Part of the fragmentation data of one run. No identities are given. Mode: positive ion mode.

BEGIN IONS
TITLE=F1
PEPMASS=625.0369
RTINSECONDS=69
622.0277 100
623.0300 40
540.0054 15
477.9875 8
558.0161 5
541.0073 4
393.9680 4
475.9921 3
455.9857 3
413.9760 3
415.9710 3
351.9616 2
290.9255 2
END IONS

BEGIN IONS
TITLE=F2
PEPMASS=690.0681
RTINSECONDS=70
622.0281 100
623.0241 35
605.1029 16
624.0277 13
602.0596 11
618.7171 11
626.1282 11
582.8035 11
428.8776 10
447.8893 10
304.9324 10
423.9663 10
439.8673 10
312.9565 9
END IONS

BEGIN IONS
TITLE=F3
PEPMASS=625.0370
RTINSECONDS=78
622.0284 100
623.0311 38
540.0048 16
477.9871 7
558.0134 6
541.0074 6
393.9698 4
455.9871 4
475.9931 4
415.9718 3
331.9522 2
413.9749 2
289.9445 2
END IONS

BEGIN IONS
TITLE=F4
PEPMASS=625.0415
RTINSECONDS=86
622.0289 100
623.0306 37
540.0046 17
477.9859 8
558.0161 6
475.9924 5
393.9694 5
541.0085 4
455.9858 4
413.9763 3
331.9537 3
415.9695 3
351.9570 2
125.9920 2
END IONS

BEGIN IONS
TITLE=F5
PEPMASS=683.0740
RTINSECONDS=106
622.0276 100
540.0002 13
623.0330 11
477.9799 3
624.0419 3
489.3727 3
109.0380 3
524.8383 3
285.8860 2
623.9282 2
419.3531 2
475.9885 2
415.9806 2
431.2815 2
END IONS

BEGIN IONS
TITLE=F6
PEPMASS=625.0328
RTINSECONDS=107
622.0283 100
623.0309 37
540.0045 16
477.9891 7
475.9922 6
393.9703 5
558.0147 5
541.0049 3
413.9767 3
415.9694 3
331.9535 3
455.9869 2
290.9281 2
269.9347 2
END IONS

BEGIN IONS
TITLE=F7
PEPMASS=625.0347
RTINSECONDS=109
622.0275 100
623.0303 36
540.0038 18
477.9880 7
558.0151 6
475.9910 5
455.9855 4
393.9684 4
541.0072 3
331.9512 3
351.9610 3
289.9417 3
415.9713 2
END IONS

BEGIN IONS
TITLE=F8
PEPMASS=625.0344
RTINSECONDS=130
622.0282 100
623.0306 39
540.0049 17
477.9879 6
558.0152 6
393.9697 5
455.9862 5
413.9771 4
541.0071 4
475.9921 4
415.9736 3
331.9545 3
269.9334 2
351.9576 2
END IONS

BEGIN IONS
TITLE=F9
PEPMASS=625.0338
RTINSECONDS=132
622.0280 100
623.0314 36
540.0043 15
477.9894 7
558.0142 5
393.9683 5
541.0058 4
475.9919 4
413.9753 3
455.9862 3
289.9425 3
415.9713 3
331.9519 3
END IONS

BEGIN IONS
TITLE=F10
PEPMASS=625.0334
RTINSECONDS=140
622.0287 100
623.0308 37
540.0050 15
477.9868 8
558.0155 6
475.9940 5
541.0088 4
455.9863 4
393.9708 4
413.9746 3
331.9536 3
559.0178 3
351.9585 2
415.9720 2
END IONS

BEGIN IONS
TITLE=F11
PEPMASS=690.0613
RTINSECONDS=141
622.0258 100
623.0371 22
540.0073 17
475.9872 14
621.9604 14
602.0258 12
647.9473 12
131.0070 11
459.8299 11
481.0335 10
582.0258 10
237.0471 10
442.8871 10
677.9786 10
END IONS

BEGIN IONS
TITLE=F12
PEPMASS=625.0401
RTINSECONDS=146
622.0281 100
623.0295 41
540.0052 15
477.9871 8
541.0069 6
393.9692 5
558.0146 5
475.9929 5
455.9856 4
413.9746 4
415.9714 3
331.9503 3
478.9909 2
351.9567 2
END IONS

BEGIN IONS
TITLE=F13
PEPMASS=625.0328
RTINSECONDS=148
622.0282 100
623.0309 36
540.0048 14
477.9884 6
558.0172 5
393.9681 5
541.0063 4
475.9913 4
415.9696 3
455.9860 3
331.9507 3
413.9746 3
289.9436 2
END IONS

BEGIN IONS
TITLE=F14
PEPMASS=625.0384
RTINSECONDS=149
622.0283 100
623.0306 38
540.0037 18
477.9876 7
558.0152 7
393.9683 6
455.9864 5
475.9900 4
541.0072 4
415.9690 4
331.9543 3
413.9738 3
END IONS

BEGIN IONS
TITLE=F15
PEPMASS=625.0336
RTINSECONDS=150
622.0284 100
623.0310 38
540.0044 18
477.9879 8
558.0140 7
393.9697 5
541.0068 4
475.9915 4
455.9866 4
413.9738 3
331.9520 3
289.9427 2
415.9702 2
351.9587 2
END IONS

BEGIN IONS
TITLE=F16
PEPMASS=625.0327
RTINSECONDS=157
622.0285 100
623.0312 40
540.0050 17
477.9877 7
558.0143 6
475.9906 5
393.9693 4
455.9845 4
541.0071 4
331.9538 3
413.9745 3
415.9712 3
351.9597 2
END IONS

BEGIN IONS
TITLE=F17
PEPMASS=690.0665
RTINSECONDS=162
622.0251 100
540.0056 26
623.0303 15
532.4825 14
650.9883 13
256.9107 11
673.9505 11
625.5515 11
626.7057 11
347.0090 10
434.2889 10
366.2092 10
476.0104 10
141.0774 9
END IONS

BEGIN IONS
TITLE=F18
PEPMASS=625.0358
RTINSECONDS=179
622.0286 100
623.0322 31
540.0043 15
477.9880 7
558.0150 5
393.9692 5
475.9931 5
541.0059 4
455.9865 3
331.9500 3
559.0177 3
415.9716 3
413.9754 2
289.9429 2
END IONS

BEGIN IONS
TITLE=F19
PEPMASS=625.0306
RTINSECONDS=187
622.0282 100
623.0312 37
540.0051 16
477.9883 7
558.0142 5
541.0084 5
393.9703 5
455.9866 4
475.9917 3
413.9762 3
415.9707 2
331.9531 2
END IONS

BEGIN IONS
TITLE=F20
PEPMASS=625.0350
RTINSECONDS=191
622.0276 100
623.0303 37
540.0038 16
541.0098 7
477.9903 7
558.0171 7
393.9678 6
475.9915 4
455.9866 4
415.9719 3
413.9754 3
331.9535 2
559.0185 2
290.9293 2
END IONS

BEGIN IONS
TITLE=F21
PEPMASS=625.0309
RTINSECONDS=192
622.0276 100
623.0317 36
540.0053 16
477.9905 7
558.0137 6
475.9924 4
541.0045 4
393.9695 4
413.9733 3
455.9841 3
415.9706 3
351.9580 2
269.9360 2
END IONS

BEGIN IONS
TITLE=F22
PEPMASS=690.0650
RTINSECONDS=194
622.0239 100
623.0296 25
386.9461 15
624.0389 14
551.9219 14
338.2237 12
289.1055 11
415.9762 11
477.9931 11
540.0056 11
287.9808 11
563.2086 11
602.0222 11
541.0134 10
END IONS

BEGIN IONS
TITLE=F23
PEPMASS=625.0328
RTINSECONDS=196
622.0283 100
623.0309 35
540.0049 16
477.9896 6
558.0142 5
393.9700 4
455.9862 4
475.9927 3
541.0099 3
413.9777 2
415.9708 2
331.9545 2
351.9563 2
559.0167 2
END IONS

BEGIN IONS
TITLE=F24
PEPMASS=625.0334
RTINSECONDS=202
622.0286 100
623.0314 41
540.0057 18
477.9875 7
541.0076 6
393.9706 6
558.0168 4
475.9930 4
455.9860 4
413.9747 3
415.9710 3
331.9510 2
351.9607 2
289.9425 2
END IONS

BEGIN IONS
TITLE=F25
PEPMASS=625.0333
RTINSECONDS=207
622.0280 100
623.0313 36
540.0045 17
477.9892 7
558.0152 6
393.9700 6
455.9868 4
541.0068 4
331.9542 3
475.9917 3
413.9744 3
415.9731 3
351.9589 2
289.9423 2
END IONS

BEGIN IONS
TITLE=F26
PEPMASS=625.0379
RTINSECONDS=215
622.0281 100
623.0304 42
540.0056 16
477.9871 8
558.0144 6
393.9694 6
541.0077 5
475.9931 4
455.9866 4
415.9715 3
413.9740 3
331.9501 3
269.9377 2
END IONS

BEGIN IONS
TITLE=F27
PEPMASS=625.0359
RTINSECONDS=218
622.0278 100
623.0311 39
540.0059 15
477.9890 7
558.0152 7
393.9690 6
475.9936 5
541.0078 4
413.9764 4
455.9848 3
331.9512 3
415.9718 3
289.9438 2
END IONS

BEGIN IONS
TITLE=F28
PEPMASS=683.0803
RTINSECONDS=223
622.0285 100
623.0319 18
624.0402 13
540.0012 11
240.7937 6
558.0167 6
110.0786 6
510.5248 5
541.0104 4
397.9753 4
370.9654 4
426.7637 4
100.0163 4
675.9390 4
END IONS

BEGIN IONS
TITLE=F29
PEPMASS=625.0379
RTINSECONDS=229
622.0289 100
623.0309 35
540.0062 19
477.9862 7
393.9692 6
558.0146 6
541.0070 6
455.9865 4
475.9914 4
331.9526 4
413.9755 4
415.9722 3
289.9413 2
373.9666 2
END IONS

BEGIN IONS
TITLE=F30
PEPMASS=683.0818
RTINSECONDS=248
622.0276 100
623.0331 19
540.0057 15
624.0233 7
114.0567 6
393.9775 5
82.9840 4
411.0318 4
477.9896 4
621.2598 4
267.9388 4
458.0073 4
259.9729 4
324.8976 4
END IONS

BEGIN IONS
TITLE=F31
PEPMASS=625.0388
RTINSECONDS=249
622.0277 100
623.0314 37
540.0052 15
558.0134 6
541.0066 5
477.9882 5
393.9673 5
475.9919 4
413.9760 4
455.9860 4
415.9710 3
331.9546 2
END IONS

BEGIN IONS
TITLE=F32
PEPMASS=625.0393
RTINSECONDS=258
622.0280 100
623.0313 36
540.0050 19
477.9882 8
558.0161 6
541.0056 5
393.9695 4
413.9751 4
475.9929 4
455.9857 3
415.9706 3
331.9514 3
289.9412 2
END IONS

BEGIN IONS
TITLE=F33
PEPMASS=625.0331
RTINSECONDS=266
622.0278 100
623.0308 38
540.0041 16
477.9876 7
558.0171 7
393.9695 5
475.9906 4
541.0096 4
455.9845 4
413.9751 3
415.9729 3
289.9429 2
351.9576 2
END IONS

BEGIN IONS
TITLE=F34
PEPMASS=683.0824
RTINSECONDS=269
622.0261 100
623.0297 14
540.0037 10
624.0441 5
477.9894 5
621.9529 5
129.1008 5
173.1011 4
115.0420 4
413.9596 4
354.9469 3
105.9848 3
621.6735 3
390.8874 3
END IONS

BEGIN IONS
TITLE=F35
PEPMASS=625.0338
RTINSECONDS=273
622.0283 100
623.0311 39
540.0042 18
477.9902 9
393.9695 5
558.0145 5
455.9862 5
541.0051 4
331.9522 4
415.9713 3
475.9926 3
289.9415 3
413.9762 3
478.9904 2
END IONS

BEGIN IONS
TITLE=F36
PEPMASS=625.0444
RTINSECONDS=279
622.0288 100
623.0303 36
540.0054 15
477.9868 7
541.0080 6
558.0158 6
393.9698 5
475.9926 4
331.9547 3
413.9761 3
455.9854 3
269.9371 2
415.9747 2
END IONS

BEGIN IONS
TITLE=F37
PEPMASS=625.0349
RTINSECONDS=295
622.0289 100
623.0309 39
540.0063 19
477.9876 7
558.0136 6
393.9679 5
475.9926 5
455.9866 4
415.9698 4
541.0057 4
331.9514 3
478.9868 3
413.9771 2
289.9437 2
END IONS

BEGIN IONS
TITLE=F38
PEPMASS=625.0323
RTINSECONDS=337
622.0281 100
623.0306 37
540.0054 15
477.9880 6
558.0157 6
475.9929 5
541.0102 4
393.9685 4
455.9853 4
413.9753 3
415.9692 3
331.9509 3
329.9584 3
351.9580 2
END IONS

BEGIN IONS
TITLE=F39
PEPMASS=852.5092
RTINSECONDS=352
852.5078 100
622.0410 4
531.9179 3
699.6276 3
120.0842 3
403.8595 3
835.5378 3
193.0918 3
811.4031 3
501.4677 2
725.5388 2
415.7412 2
627.4871 2
396.9090 2
END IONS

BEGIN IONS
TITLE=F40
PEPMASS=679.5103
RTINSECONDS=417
622.0261 100
623.0309 13
438.9256 12
344.9453 11
540.0118 11
325.9379 10
427.8902 10
499.0889 9
568.9525 9
622.2142 8
327.8648 8
399.3572 8
409.9442 8
84.0853 8
END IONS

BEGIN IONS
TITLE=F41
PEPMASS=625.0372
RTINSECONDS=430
622.0280 100
623.0305 38
540.0041 18
477.9885 7
558.0147 5
475.9915 5
455.9858 4
393.9698 3
541.0068 3
413.9754 3
415.9732 3
351.9591 3
353.9539 2
331.9518 2
END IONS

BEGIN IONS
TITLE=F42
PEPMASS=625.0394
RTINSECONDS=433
622.0289 100
623.0317 42
540.0048 14
477.9879 8
558.0170 8
475.9939 5
541.0050 5
413.9745 5
455.9880 3
289.9414 3
393.9714 3
331.9534 3
351.9607 2
415.9720 2
END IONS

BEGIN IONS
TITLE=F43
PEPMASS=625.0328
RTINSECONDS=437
622.0287 100
623.0320 41
540.0063 19
477.9879 7
558.0150 7
393.9696 5
475.9930 5
541.0082 5
415.9726 4
455.9886 3
413.9749 3
331.9531 3
351.9594 2
289.9446 2
END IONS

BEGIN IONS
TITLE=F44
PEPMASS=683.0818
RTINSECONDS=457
622.0297 100
540.0005 17
623.0307 15
558.0121 9
624.0252 7
340.9613 6
619.5784 6
466.8410 6
207.1194 5
146.0324 5
622.6251 5
588.9112 5
144.0783 5
477.9844 5
END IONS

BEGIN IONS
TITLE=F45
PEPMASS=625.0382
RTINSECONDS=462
622.0279 100
623.0299 40
540.0027 19
477.9900 7
558.0157 6
393.9688 6
541.0059 6
455.9856 5
475.9932 4
331.9529 4
413.9730 3
351.9594 3
457.9807 2
289.9429 2
END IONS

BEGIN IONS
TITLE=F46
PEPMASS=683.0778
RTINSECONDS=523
622.0281 100
539.9952 13
623.0287 13
173.1299 8
475.9865 8
644.0027 7
229.8507 7
253.0974 6
483.0247 6
555.9144 6
502.8851 5
353.9549 5
419.4594 5
477.9794 5
END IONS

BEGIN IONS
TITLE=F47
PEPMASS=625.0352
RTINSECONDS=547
622.0284 100
623.0317 37
540.0052 19
477.9855 7
558.0181 7
475.9946 5
393.9690 5
541.0090 5
415.9724 3
413.9784 3
455.9867 3
559.0189 3
331.9532 3
269.9403 3
END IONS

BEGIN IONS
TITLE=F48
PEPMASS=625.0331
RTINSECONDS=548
622.0285 100
623.0322 37
540.0065 17
477.9883 7
558.0168 7
475.9928 6
393.9677 5
541.0082 4
331.9519 4
455.9860 4
478.9871 2
559.0195 2
415.9695 2
125.9922 2
END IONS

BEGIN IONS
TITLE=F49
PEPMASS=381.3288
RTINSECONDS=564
381.3298 100
129.0473 27
111.0354 24
363.3189 23
183.0098 18
131.0003 18
145.0425 18
168.0040 17
127.0342 14
364.3083 13
240.0816 12
365.3044 12
190.9182 11
107.0684 10
END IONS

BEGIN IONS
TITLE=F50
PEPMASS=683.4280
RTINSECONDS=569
622.0283 100
683.4319 26
623.0273 12
604.0868 12
553.4329 11
372.8563 10
680.9324 10
294.0495 9
539.9994 9
413.9843 8
373.1520 8
607.9684 8
388.0585 8
545.9973 8
END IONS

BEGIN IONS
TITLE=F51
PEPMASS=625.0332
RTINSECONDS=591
622.0290 100
623.0311 35
540.0051 14
477.9867 6
541.0068 5
558.0151 5
475.9919 4
393.9684 4
455.9811 4
415.9722 3
413.9741 3
331.9519 3
289.9429 2
457.9840 2
END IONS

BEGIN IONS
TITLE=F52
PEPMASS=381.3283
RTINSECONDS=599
381.3280 100
129.0471 26
145.0410 17
363.3164 17
127.0321 17
111.0375 16
363.2400 12
347.2874 11
365.2891 9
113.0186 8
161.1001 8
282.9925 8
366.3068 7
302.8093 7
END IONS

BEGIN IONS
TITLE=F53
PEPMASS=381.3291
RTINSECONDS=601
381.3272 100
111.0372 40
129.0471 33
363.3193 32
131.0311 17
131.0467 16
373.9707 14
364.3232 14
95.0075 13
319.2636 12
145.0464 12
179.0773 12
317.1533 11
372.2693 11
END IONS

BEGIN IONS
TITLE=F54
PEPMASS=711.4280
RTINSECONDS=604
711.4288 100
89.1270 15
475.0435 10
222.9875 10
572.1583 9
664.5939 9
359.2001 9
518.1821 9
617.9561 8
219.0531 8
198.9573 7
420.0053 7
272.9383 7
426.9242 7
END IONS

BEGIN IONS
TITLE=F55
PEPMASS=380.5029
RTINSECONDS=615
363.3181 100
364.3248 65
129.0492 63
145.0442 56
109.0236 44
347.3039 44
142.0545 41
127.0416 40
361.3156 37
163.1075 35
159.9990 34
184.9922 34
360.2448 34
130.0530 33
END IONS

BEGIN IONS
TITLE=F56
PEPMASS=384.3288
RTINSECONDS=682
384.3274 100
129.0483 12
109.0610 11
115.0933 10
165.1633 8
140.0685 8
115.9588 7
130.0426 7
141.9977 7
233.9019 7
360.1393 7
274.1849 7
205.9308 7
203.1044 7
END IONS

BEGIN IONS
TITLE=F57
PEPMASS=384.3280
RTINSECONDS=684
384.3275 100
382.3268 19
81.0698 15
130.0499 12
146.0421 12
146.9108 11
109.0340 11
129.1116 11
216.1174 10
132.0791 10
145.0418 10
251.2410 10
115.9588 9
215.8953 9
END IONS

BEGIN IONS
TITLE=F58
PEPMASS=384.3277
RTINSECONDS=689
384.3275 100
346.0211 11
382.3195 11
87.0241 10
160.9689 9
102.0450 9
112.0400 8
143.9592 8
111.0342 7
176.0595 7
145.0498 7
126.0550 7
132.0480 7
233.9081 7
END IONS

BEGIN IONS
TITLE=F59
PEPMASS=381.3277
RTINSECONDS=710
143.0849 100
124.9769 95
95.0857 90
151.9664 85
344.3239 85
379.2027 85
381.3290 85
220.8580 84
111.0424 74
131.0437 73
155.0358 68
180.0578 68
221.1713 68
271.9179 68
END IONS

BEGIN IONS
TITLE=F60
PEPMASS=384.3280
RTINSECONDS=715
384.3280 100
111.0363 7
256.1086 7
109.0340 7
142.9827 7
382.3388 6
115.0123 6
105.0597 6
112.0413 6
147.1206 6
216.8635 6
250.8474 6
366.2944 6
162.0555 5
END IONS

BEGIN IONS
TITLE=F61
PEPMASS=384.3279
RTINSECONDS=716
384.3283 100
99.0683 9
382.3495 8
184.8842 8
147.1158 7
192.9816 7
211.1133 6
249.1151 6
238.9802 6
153.0296 6
206.2163 6
268.7599 6
133.0979 5
297.1742 5
END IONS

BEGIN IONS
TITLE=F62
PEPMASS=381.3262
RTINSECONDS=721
381.3246 100
112.0379 49
145.0455 44
129.0491 41
130.0464 34
295.2270 32
115.9674 29
343.2895 29
111.0398 28
261.8584 27
364.3213 26
234.1544 25
127.0275 24
281.1159 24
END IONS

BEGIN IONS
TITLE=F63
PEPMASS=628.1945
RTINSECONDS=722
355.0684 100
281.0496 51
223.0619 50
285.0110 40
299.0599 34
356.0709 30
300.0612 29
225.0452 27
266.9988 25
359.0284 20
371.0986 17
224.0621 17
297.0772 15
341.0154 14
END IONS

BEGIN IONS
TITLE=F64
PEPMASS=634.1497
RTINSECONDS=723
634.1490 100
287.0157 13
152.0497 13
288.9963 13
357.0684 13
283.0449 12
358.0680 12
355.0671 12
269.9934 12
302.0533 11
447.0992 11
281.0492 11
345.0121 11
243.0857 11
END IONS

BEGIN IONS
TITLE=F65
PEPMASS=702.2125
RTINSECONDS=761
355.0701 100
299.0620 58
356.0696 52
359.0251 48
223.0622 47
357.0683 39
371.0989 36
341.0183 32
285.0065 29
266.9946 27
281.0486 27
429.0867 27
297.0860 22
300.0556 22
END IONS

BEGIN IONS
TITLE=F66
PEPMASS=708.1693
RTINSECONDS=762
708.1682 100
357.0641 41
224.0648 25
358.0667 24
223.0644 23
286.0078 20
362.0370 20
490.5795 18
283.0487 17
359.0236 17
363.0181 16
300.0583 16
326.0315 15
356.0687 15
END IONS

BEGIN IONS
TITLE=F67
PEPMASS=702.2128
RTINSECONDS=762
355.0680 100
223.0630 80
299.0603 66
281.0527 52
356.0689 52
285.0096 51
359.0283 47
357.0662 38
431.0865 34
341.0131 32
371.0941 26
207.0313 24
224.0631 21
149.0448 19
END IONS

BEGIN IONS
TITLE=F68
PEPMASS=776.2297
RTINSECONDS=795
355.0688 100
356.0695 42
223.0630 37
359.0282 37
281.0507 36
299.0620 36
225.0478 28
341.0153 24
429.0872 22
371.0965 18
360.0274 18
282.0565 17
285.0110 16
415.0383 16
END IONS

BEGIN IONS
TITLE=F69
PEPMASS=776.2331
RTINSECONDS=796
355.0693 100
359.0266 43
371.0974 31
223.0614 31
299.0597 30
429.0844 26
341.0149 24
356.0671 23
225.0461 19
281.0517 19
357.0687 18
285.0091 17
266.9963 15
268.0005 15
END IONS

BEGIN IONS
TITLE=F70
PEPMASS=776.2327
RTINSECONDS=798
355.0695 100
285.0089 42
356.0699 42
359.0276 38
281.0494 38
299.0601 34
223.0642 31
429.0884 25
341.0133 24
357.0649 22
297.0818 21
371.1021 21
225.0408 21
266.9969 20
END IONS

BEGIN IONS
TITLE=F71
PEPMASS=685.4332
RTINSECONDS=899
685.4345 100
460.5143 21
236.9930 11
365.9821 10
289.9391 9
313.9538 8
609.3923 8
683.4152 8
245.0152 7
415.9982 7
267.1526 7
624.9717 7
199.0028 7
553.3593 7
END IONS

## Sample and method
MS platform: maXis Impact
Run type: blank
Method: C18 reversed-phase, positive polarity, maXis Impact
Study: Potato Metabolites - C18-LC-MS/MS - Positive Polarity
